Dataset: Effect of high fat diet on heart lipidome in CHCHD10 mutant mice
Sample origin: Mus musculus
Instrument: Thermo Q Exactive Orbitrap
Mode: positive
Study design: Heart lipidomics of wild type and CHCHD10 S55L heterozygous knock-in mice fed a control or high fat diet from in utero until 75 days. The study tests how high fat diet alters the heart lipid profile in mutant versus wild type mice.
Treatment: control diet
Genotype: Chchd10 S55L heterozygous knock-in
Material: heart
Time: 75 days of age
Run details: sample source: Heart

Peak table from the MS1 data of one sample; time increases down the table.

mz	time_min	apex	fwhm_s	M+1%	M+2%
343.0022	1.91	2.4e5	6	-	-
449.1161	1.93	1.4e6	5	-	-
433.1425	1.93	1.1e6	5	-	-
274.8726	1.93	4.6e5	6	-	-
258.8987	1.93	3.1e5	5	-	-
286.1044	1.93	3.0e5	6	-	-
323.2170	1.93	2.8e5	7	-	-
397.0586	1.93	2.3e5	7	-	-
265.1111	1.95	1.4e6	9	13	87
323.0834	1.95	8.8e5	5	-	-
265.2115	1.95	7.2e5	6	-	-
330.0722	1.95	6.9e5	9	-	-
307.2220	1.95	6.3e5	5	-	-
307.1094	1.95	5.4e5	5	-	-
438.1786	1.95	5.3e5	5	-	-
392.9492	1.95	4.4e5	5	-	-
306.1878	1.95	4.4e5	12	-	-
443.0615	1.95	4.3e5	5	-	-
365.2273	1.95	4.1e5	7	-	-
332.1630	1.95	4.0e5	8	-	-
368.0282	1.95	3.7e5	5	-	-
259.8917	1.95	3.5e5	5	-	-
264.8439	1.95	2.8e5	6	-	-
339.0573	1.95	2.7e5	5	-	-
333.9749	1.95	2.4e5	6	-	-
275.9755	1.95	2.4e5	5	-	-
387.0094	1.95	2.4e5	11	-	-
300.1200	1.95	2.3e5	9	-	-
384.0020	1.95	2.3e5	7	-	-
261.9275	1.95	2.0e5	6	-	-
381.0786	1.95	1.9e5	6	-	-
290.8465	1.95	1.9e5	5	-	-
292.1971	1.95	1.9e5	9	-	-
280.0456	1.95	1.9e5	7	-	-
253.9466	1.95	1.8e5	5	-	-
285.1275	1.97	2.6e6	7	6	-
332.9555	1.97	1.7e6	6	-	-
317.0286	1.97	1.5e6	6	-	-
332.2535	1.97	1.4e6	7	19	-
416.1966	1.97	1.1e6	5	-	-
495.9260	1.97	1.1e6	6	-	-
333.0023	1.97	1.1e6	6	-	-
432.1707	1.97	9.6e5	5	-	-
448.0977	1.97	9.5e5	5	-	-
354.9842	1.97	8.6e5	6	-	-
346.0461	1.97	8.6e5	9	-	-
422.8617	1.97	7.0e5	5	-	-
310.9737	1.97	5.9e5	7	-	-
370.9579	1.97	5.9e5	6	-	-
269.9205	1.97	5.9e5	5	-	-
479.9520	1.97	5.5e5	5	-	-
339.0106	1.97	5.4e5	5	-	-
301.1014	1.97	5.4e5	6	-	-
432.1240	1.97	5.3e5	6	-	-
279.1908	1.97	4.7e5	7	-	-
408.9237	1.97	4.6e5	5	-	-
296.0194	1.97	4.6e5	8	-	-
370.9681	1.97	4.5e5	6	-	-
285.8944	1.97	4.2e5	6	-	-
464.0718	1.97	3.4e5	6	-	-
275.8658	1.97	3.4e5	5	-	-
385.9579	1.97	3.3e5	5	-	-
386.9418	1.97	3.2e5	5	-	-
353.8813	1.97	3.0e5	5	-	-
354.9942	1.97	3.0e5	5	-	-
424.8592	1.97	3.0e5	5	-	-
585.8323	1.97	2.8e5	7	-	-
438.8357	1.97	2.8e5	3	-	-
365.1045	1.97	2.6e5	6	-	-
547.2660	1.97	2.5e5	5	-	-
328.2222	1.97	2.5e5	7	-	-
390.2589	1.97	2.4e5	6	-	-
327.8789	1.97	2.3e5	5	-	-
251.1360	1.97	2.2e5	7	-	-
431.1400	1.97	2.2e5	6	-	-
410.1417	1.97	2.2e5	6	-	-
356.9525	1.97	2.1e5	5	-	-
337.1243	1.97	2.0e5	7	-	-
307.0595	1.97	2.0e5	7	-	-
484.8618	1.97	2.0e5	7	-	-
493.0421	1.97	1.9e5	7	-	-
369.0251	1.97	1.9e5	6	-	-
262.1643	1.98	3.7e6	10	13	-
348.9295	1.98	3.5e6	6	-	-
364.9034	1.98	3.1e6	6	-	-
308.0903	1.98	1.8e6	18	13	4
344.9990	1.98	1.7e6	7	15	14
435.9882	1.98	1.6e6	6	5	15
329.0251	1.98	1.5e6	7	8	-
511.9001	1.98	1.3e6	7	-	-
322.0542	1.98	1.3e6	7	-	-
414.0062	1.98	1.3e6	6	-	-
398.0324	1.98	1.2e6	6	-	-
451.9622	1.98	1.1e6	6	-	-
438.1125	1.98	1.0e6	9	11	-
473.9440	1.98	9.0e5	6	-	-
523.0472	1.98	8.3e5	6	-	-
458.0169	1.98	8.0e5	7	-	-
366.9008	1.98	7.9e5	5	-	-
301.0546	1.98	7.1e5	6	-	-
